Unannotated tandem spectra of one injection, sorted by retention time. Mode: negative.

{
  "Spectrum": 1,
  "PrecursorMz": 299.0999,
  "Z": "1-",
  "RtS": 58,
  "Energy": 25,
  "data": [[94.9240, 6], [154.9475, 5], [196.9944, 37], [215.0058, 4], [239.0418, 100], [257.0527, 18], [299.1002, 16]]
}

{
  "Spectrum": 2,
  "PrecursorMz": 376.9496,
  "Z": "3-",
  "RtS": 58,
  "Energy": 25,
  "data": [[81.2663, 18], [104.9532, 76], [133.6033, 18], [157.0115, 100], [215.9409, 33], [311.3832, 18], [316.9292, 93], [482.6307, 21], [915.3194, 20]]
}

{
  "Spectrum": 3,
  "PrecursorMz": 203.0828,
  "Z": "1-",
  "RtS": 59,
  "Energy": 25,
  "data": [[114.9381, 4], [116.0498, 43], [118.9309, 2], [125.0812, 2], [142.0658, 13], [156.9989, 2], [158.9997, 2], [159.0926, 17], [161.0130, 57], [175.9881, 3], [186.0552, 3], [203.0828, 100]]
}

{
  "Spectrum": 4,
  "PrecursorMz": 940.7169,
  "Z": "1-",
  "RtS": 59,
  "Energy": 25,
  "data": [[102.9563, 35], [112.9851, 100], [197.0662, 37], [256.0226, 35], [374.6526, 35], [374.7075, 41], [510.2318, 35], [803.2840, 38], [885.9122, 36]]
}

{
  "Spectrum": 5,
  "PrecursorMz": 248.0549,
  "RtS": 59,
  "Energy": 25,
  "data": [[112.9846, 6], [146.9608, 8], [163.0389, 3], [180.0664, 100], [202.0036, 29], [202.0485, 23], [203.9826, 4], [248.0535, 7]]
}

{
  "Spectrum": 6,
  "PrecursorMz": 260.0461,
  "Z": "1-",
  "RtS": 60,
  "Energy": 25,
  "data": [[130.0870, 14], [202.0481, 32], [203.1312, 11], [211.2083, 11], [215.0228, 24], [232.0505, 27], [260.0461, 100]]
}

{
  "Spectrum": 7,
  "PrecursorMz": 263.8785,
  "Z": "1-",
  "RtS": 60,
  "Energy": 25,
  "data": [[165.9788, 55], [180.0668, 10], [263.8785, 100]]
}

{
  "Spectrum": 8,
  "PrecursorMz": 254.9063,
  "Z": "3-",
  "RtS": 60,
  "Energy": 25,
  "data": [[102.9560, 100], [103.5051, 4], [112.9848, 18], [186.9297, 29], [186.9415, 6], [194.4133, 5], [217.1617, 6], [266.9396, 5], [276.3524, 5], [306.3141, 5], [406.8653, 5], [545.3312, 5]]
}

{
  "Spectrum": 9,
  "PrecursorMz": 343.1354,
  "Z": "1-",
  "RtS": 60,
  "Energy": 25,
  "data": [[119.0495, 16], [135.0446, 100], [138.9277, 6], [146.9385, 11], [174.9564, 21], [206.9169, 10], [223.0775, 37], [223.7639, 6], [343.1361, 16]]
}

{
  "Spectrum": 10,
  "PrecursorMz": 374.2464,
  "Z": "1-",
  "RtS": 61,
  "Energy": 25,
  "data": [[102.9561, 1], [374.2461, 100]]
}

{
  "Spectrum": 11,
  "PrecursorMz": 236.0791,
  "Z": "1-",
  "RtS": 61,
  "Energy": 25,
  "data": [[79.9387, 38], [87.9242, 4], [94.9244, 1], [103.9194, 10], [123.9454, 2], [132.0484, 32], [146.9383, 3], [168.0276, 20], [188.1111, 14], [189.9943, 1], [190.9290, 2], [204.1061, 3], [236.0790, 100]]
}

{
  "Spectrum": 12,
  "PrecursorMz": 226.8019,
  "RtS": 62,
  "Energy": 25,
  "data": [[113.6524, 2], [115.9197, 4], [130.9829, 7], [158.9780, 50], [160.4324, 2], [175.1679, 2], [180.9125, 6], [181.0712, 7], [208.5326, 2], [215.2359, 2], [226.8015, 100]]
}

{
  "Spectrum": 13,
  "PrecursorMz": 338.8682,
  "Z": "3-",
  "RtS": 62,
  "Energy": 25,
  "data": [[102.9559, 100], [112.9851, 23], [170.4740, 11], [170.9435, 14], [180.8376, 11], [186.9280, 13], [217.0921, 22], [254.9227, 20], [271.0703, 23], [352.9318, 11], [941.3963, 13]]
}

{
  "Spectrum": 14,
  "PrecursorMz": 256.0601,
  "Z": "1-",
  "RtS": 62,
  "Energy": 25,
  "data": [[93.0379, 30], [191.0322, 37], [219.8466, 100], [230.9277, 30]]
}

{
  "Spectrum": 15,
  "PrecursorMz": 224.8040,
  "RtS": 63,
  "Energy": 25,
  "data": [[89.0235, 4], [93.0627, 1], [112.9847, 2], [126.9043, 6], [131.0114, 2], [150.9439, 1], [156.8953, 5], [157.0112, 4], [224.8040, 100]]
}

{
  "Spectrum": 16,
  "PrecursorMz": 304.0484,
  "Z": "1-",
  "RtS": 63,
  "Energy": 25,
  "data": [[79.9387, 28], [108.9415, 100], [148.0229, 10], [168.0277, 17], [182.8839, 5], [210.0919, 5], [216.1892, 6], [236.0163, 13], [238.0701, 10], [252.0500, 14], [268.0271, 51], [304.0487, 61]]
}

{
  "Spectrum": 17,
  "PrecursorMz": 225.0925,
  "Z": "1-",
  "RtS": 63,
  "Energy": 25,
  "data": [[89.0235, 15], [119.0492, 4], [123.8721, 3], [123.9006, 3], [125.1451, 3], [126.9045, 12], [141.9119, 5], [156.8952, 11], [157.0117, 9], [168.0273, 4], [178.9341, 3], [214.0623, 6], [214.0842, 6], [225.0921, 100]]
}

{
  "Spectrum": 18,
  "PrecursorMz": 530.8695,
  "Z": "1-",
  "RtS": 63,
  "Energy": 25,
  "data": [[108.1075, 9], [170.0990, 11], [173.1620, 12], [174.9558, 100], [214.0542, 33], [242.9436, 57], [395.1046, 13], [401.2590, 11]]
}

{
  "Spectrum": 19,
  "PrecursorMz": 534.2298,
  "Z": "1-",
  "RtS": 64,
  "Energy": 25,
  "data": [[115.9200, 100], [127.0625, 39], [158.9758, 66], [337.9401, 40]]
}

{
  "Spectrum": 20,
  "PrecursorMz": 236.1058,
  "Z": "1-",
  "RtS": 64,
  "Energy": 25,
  "data": [[79.9387, 55], [87.9244, 2], [103.9195, 9], [132.0483, 42], [146.9384, 3], [168.0275, 15], [188.1113, 19], [190.9282, 2], [192.1158, 6], [204.1058, 3], [218.0945, 3], [236.1058, 100]]
}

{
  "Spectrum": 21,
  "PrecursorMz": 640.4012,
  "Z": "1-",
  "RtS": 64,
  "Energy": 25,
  "data": [[153.1679, 32], [174.9550, 37], [244.8065, 45], [265.1478, 100], [413.2753, 41], [577.6798, 36]]
}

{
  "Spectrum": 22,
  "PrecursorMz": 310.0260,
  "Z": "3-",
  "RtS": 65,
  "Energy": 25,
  "data": [[116.8060, 14], [165.9799, 16], [174.9564, 31], [217.5891, 20], [264.0196, 100], [266.0459, 16], [266.2753, 12], [310.0286, 43]]
}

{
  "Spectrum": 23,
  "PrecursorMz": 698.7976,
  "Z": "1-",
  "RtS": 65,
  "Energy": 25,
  "data": [[75.0007, 69], [112.9842, 74], [144.1479, 58], [174.9556, 100], [242.1700, 73], [309.3351, 75]]
}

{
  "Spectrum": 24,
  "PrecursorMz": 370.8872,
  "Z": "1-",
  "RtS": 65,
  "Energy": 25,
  "data": [[100.8989, 12], [166.9245, 100], [174.9558, 50], [216.0151, 30], [234.9135, 18], [361.2371, 15]]
}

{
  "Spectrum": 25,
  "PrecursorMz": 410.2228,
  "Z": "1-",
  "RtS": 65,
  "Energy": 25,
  "data": [[146.9385, 90], [174.9566, 100], [274.9034, 81]]
}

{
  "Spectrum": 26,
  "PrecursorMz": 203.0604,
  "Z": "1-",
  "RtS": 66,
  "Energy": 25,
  "data": [[114.9380, 8], [115.9200, 3], [116.0497, 12], [118.9658, 10], [156.9987, 6], [159.0925, 7], [161.0129, 100], [203.0606, 23]]
}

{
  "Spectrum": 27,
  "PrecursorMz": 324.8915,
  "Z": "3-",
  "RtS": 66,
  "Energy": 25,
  "data": [[91.1544, 14], [102.9563, 26], [104.7010, 15], [104.9530, 90], [112.9851, 26], [117.5893, 15], [174.9558, 23], [177.7466, 14], [188.9496, 19], [217.9374, 18], [245.8852, 15], [265.1494, 100], [267.1466, 18], [492.1819, 14], [686.1355, 15]]
}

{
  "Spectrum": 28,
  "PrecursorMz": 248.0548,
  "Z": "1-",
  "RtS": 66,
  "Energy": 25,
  "data": [[112.9845, 11], [118.0498, 6], [146.9607, 24], [180.0665, 100], [202.0033, 56], [202.0237, 6], [202.0481, 18], [203.9822, 8], [216.2482, 5], [248.0542, 6]]
}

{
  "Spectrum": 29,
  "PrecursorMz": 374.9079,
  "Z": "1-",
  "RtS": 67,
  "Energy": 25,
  "data": [[102.9560, 100], [112.9854, 24], [123.0226, 7], [154.8981, 9], [164.9268, 11], [170.9437, 10], [195.1409, 7], [238.8755, 13], [238.9328, 13]]
}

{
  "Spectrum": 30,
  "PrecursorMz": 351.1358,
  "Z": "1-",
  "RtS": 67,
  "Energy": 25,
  "data": [[111.8814, 8], [112.9853, 11], [146.9603, 12], [146.9822, 11], [174.9567, 10], [214.9475, 10], [215.8509, 14], [221.1546, 46], [236.1060, 92], [263.0336, 17], [267.0287, 10], [277.1835, 17], [278.1058, 14], [293.1766, 49], [307.0236, 50], [333.0034, 56], [333.1257, 13], [351.1337, 100]]
}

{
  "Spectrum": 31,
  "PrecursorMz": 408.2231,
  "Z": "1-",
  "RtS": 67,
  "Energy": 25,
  "data": [[115.9005, 10], [150.8927, 9], [203.9828, 15], [214.2477, 10], [214.2702, 20], [408.2223, 100]]
}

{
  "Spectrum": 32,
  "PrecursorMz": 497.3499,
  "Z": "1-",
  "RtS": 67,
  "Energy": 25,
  "data": [[221.1545, 39], [236.1057, 67], [293.1763, 94], [333.0253, 37], [361.1637, 100]]
}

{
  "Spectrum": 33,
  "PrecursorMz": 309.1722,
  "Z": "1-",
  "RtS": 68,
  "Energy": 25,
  "data": [[75.0650, 2], [99.0078, 5], [104.9532, 29], [112.9852, 3], [151.8558, 2], [172.9400, 3], [174.9555, 5], [178.9485, 7], [178.9785, 3], [179.1072, 5], [183.1382, 4], [209.1558, 5], [213.8789, 2], [214.0899, 8], [219.1754, 3], [281.1765, 2], [301.9100, 4], [309.1751, 100]]
}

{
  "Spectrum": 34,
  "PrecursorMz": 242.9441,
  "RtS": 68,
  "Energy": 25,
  "data": [[146.9608, 27], [174.9559, 100]]
}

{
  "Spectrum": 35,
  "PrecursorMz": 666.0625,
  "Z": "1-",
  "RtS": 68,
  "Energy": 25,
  "data": [[174.9554, 1], [215.2447, 2], [535.7698, 1], [666.0629, 100]]
}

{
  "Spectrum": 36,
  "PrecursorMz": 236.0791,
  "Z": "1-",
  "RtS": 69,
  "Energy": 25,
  "data": [[79.9387, 42], [87.9244, 17], [103.9194, 52], [104.9271, 6], [106.9426, 5], [123.9459, 9], [132.0482, 34], [146.9380, 18], [168.0275, 59], [188.1111, 13], [190.9280, 12], [192.1155, 51], [194.8966, 4], [216.0887, 6], [218.0949, 22], [236.0791, 100]]
}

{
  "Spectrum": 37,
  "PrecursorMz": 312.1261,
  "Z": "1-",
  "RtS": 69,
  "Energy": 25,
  "data": [[100.9667, 38], [174.9555, 65], [175.9591, 60], [176.0437, 15], [181.9175, 17], [215.1174, 28], [242.0551, 15], [244.0326, 24], [244.1378, 100], [290.2264, 12], [312.1291, 30]]
}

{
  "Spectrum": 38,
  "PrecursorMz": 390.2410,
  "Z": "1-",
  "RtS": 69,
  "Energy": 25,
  "data": [[102.9562, 5], [112.9849, 4], [174.9564, 4], [186.0390, 8], [215.0144, 5], [216.0071, 2], [227.0735, 2], [390.2412, 100]]
}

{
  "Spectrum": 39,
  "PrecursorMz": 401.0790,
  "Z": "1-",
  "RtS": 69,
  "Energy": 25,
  "data": [[81.9993, 7], [94.9238, 6], [112.9848, 100], [180.9734, 20], [214.7556, 18], [248.9032, 10], [248.9602, 9], [264.8747, 11], [265.1481, 19], [301.9409, 11], [313.1005, 23], [331.1106, 63], [357.0894, 30]]
}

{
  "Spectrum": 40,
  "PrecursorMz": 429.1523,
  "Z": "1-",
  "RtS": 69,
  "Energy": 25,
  "data": [[88.0675, 33], [215.9232, 55], [236.1052, 84], [237.8934, 45], [293.1766, 69], [359.1068, 46], [361.1654, 100]]
}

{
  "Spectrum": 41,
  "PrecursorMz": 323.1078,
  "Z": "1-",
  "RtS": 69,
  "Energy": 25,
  "data": [[102.9561, 100], [106.9280, 9], [112.9847, 25], [146.9611, 10], [164.9258, 7], [174.9556, 35], [186.9294, 31], [186.9421, 13], [254.9236, 24], [265.1491, 82], [305.2131, 24]]
}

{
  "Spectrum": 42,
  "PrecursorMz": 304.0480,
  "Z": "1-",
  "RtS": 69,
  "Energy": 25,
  "data": [[92.9351, 24], [108.9415, 100], [168.0274, 47], [174.9557, 91], [214.8349, 59], [236.0154, 82], [252.0490, 25], [268.0271, 44], [304.0459, 55]]
}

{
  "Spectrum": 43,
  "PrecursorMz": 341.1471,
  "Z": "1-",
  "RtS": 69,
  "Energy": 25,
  "data": [[196.9941, 11], [239.0417, 92], [257.0527, 11], [281.0892, 100], [299.0997, 28], [341.1471, 58]]
}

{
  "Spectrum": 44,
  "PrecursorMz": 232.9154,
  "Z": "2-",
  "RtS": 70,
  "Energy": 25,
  "data": [[96.9591, 3], [96.9689, 6], [136.9317, 10], [164.9269, 100], [164.9577, 5], [186.9289, 4]]
}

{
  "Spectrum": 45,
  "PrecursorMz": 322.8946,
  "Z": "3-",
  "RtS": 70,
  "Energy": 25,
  "data": [[82.0920, 7], [102.9560, 100], [112.8088, 9], [112.9850, 19], [157.4747, 8], [174.9560, 38], [186.9296, 30], [216.1597, 12], [254.9212, 46], [265.1489, 43], [305.2132, 34], [411.5809, 9], [968.6508, 11]]
}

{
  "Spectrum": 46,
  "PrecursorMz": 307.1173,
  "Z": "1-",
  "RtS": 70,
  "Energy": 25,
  "data": [[102.9560, 100], [112.9849, 13], [170.9449, 4], [174.9559, 9], [176.9618, 4], [195.1388, 9], [238.8760, 8], [239.1298, 7]]
}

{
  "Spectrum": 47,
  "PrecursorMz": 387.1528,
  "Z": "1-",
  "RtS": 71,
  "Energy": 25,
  "data": [[136.8938, 11], [138.9068, 14], [145.0855, 9], [166.9241, 17], [170.1096, 11], [174.9548, 12], [182.8978, 14], [214.8225, 16], [239.0424, 26], [281.0890, 44], [299.1003, 15], [341.1472, 100]]
}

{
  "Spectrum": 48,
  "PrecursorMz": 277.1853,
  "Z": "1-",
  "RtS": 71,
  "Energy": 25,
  "data": [[79.9565, 4], [140.9243, 4], [146.9610, 5], [174.9563, 11], [208.9549, 5], [231.0658, 4], [277.1854, 100]]
}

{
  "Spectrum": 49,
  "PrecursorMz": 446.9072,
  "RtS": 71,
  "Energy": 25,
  "data": [[164.9277, 4], [174.9559, 100], [242.9445, 31], [310.8734, 7], [311.1697, 8]]
}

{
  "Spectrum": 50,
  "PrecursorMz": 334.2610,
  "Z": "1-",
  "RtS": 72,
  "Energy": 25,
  "data": [[112.9850, 84], [129.9754, 100], [174.9557, 56], [203.9836, 60], [215.8938, 33], [215.9146, 40], [266.1533, 25]]
}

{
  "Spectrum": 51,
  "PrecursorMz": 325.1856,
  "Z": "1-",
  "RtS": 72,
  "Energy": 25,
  "data": [[78.9673, 3], [102.8514, 3], [102.9563, 4], [104.9529, 11], [107.8640, 3], [144.9425, 3], [174.9557, 9], [189.0079, 9], [325.1854, 100]]
}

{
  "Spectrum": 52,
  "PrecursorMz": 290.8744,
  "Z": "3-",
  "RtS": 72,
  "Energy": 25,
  "data": [[77.7591, 21], [79.6239, 21], [84.0655, 20], [89.9067, 24], [96.1001, 21], [107.9080, 22], [154.8982, 100], [160.9758, 48], [164.9274, 64], [174.9559, 100], [184.2241, 19], [214.6730, 34], [214.6922, 30], [237.9236, 20], [244.8999, 27], [249.2507, 20], [357.5551, 23], [507.7428, 20]]
}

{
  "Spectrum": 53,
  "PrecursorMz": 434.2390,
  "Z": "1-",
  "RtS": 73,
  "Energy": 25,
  "data": [[79.9567, 3], [147.1412, 3], [174.9557, 13], [434.2383, 100]]
}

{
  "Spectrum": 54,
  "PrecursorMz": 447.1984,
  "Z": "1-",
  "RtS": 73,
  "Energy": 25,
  "data": [[146.9613, 4], [174.9560, 100], [242.9442, 35], [299.9521, 3], [310.8740, 7], [311.1700, 8], [419.4085, 3], [447.2004, 16]]
}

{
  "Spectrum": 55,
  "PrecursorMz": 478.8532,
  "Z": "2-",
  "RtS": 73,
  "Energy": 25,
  "data": [[77.4976, 23], [79.4075, 21], [88.7307, 22], [174.9556, 41], [190.9289, 22], [211.8590, 20], [214.5485, 33], [214.5683, 28], [274.9045, 100], [342.1023, 24], [342.8899, 27]]
}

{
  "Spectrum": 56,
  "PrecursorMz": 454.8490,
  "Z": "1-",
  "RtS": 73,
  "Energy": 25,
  "data": [[92.3325, 42], [108.6357, 46], [125.5167, 53], [155.3972, 53], [174.9562, 100], [234.9149, 51]]
}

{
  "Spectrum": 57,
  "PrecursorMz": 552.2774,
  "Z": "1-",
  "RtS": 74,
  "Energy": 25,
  "data": [[218.4959, 58], [261.0637, 53], [327.2329, 100], [552.2742, 97]]
}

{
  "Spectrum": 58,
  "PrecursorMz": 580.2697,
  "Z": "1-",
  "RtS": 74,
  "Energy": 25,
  "data": [[154.9223, 42], [171.1027, 48], [217.1196, 53], [283.2433, 99], [299.8532, 45], [327.2371, 100], [366.4164, 45], [569.4106, 45], [580.2694, 61]]
}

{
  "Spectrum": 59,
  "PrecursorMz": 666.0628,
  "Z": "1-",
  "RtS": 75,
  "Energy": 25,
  "data": [[174.9564, 2], [217.2617, 1], [386.3810, 1], [528.7186, 1], [664.4741, 1], [666.0626, 100]]
}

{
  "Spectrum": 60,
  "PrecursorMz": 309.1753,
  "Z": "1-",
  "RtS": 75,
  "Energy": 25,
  "data": [[104.9532, 23], [112.9847, 4], [146.9608, 3], [154.1269, 2], [159.1939, 3], [172.9397, 3], [174.9564, 11], [178.9485, 11], [178.9773, 6], [214.1962, 9], [240.9282, 4], [264.0166, 2], [309.1751, 100]]
}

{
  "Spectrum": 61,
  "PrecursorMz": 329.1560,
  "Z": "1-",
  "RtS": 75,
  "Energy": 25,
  "data": [[90.9329, 13], [108.0220, 3], [124.9473, 3], [146.9231, 12], [148.9398, 4], [174.9402, 5], [174.9552, 24], [192.9305, 10], [197.0608, 33], [214.1214, 6], [214.1453, 6], [241.0513, 35], [282.8550, 3], [284.8004, 3], [285.0410, 17], [301.9029, 4], [329.1560, 100]]
}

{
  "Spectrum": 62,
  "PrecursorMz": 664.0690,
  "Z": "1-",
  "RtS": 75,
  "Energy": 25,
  "data": [[174.9553, 24], [240.8987, 25], [403.1306, 23], [664.0689, 100]]
}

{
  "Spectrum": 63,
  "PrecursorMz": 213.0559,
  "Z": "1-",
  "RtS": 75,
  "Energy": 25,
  "data": [[77.9041, 5], [145.0979, 8], [155.0652, 6], [168.9383, 5], [213.0559, 100]]
}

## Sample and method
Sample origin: Homo sapiens
MS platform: ABI Sciex 6600 TripleTOF
Study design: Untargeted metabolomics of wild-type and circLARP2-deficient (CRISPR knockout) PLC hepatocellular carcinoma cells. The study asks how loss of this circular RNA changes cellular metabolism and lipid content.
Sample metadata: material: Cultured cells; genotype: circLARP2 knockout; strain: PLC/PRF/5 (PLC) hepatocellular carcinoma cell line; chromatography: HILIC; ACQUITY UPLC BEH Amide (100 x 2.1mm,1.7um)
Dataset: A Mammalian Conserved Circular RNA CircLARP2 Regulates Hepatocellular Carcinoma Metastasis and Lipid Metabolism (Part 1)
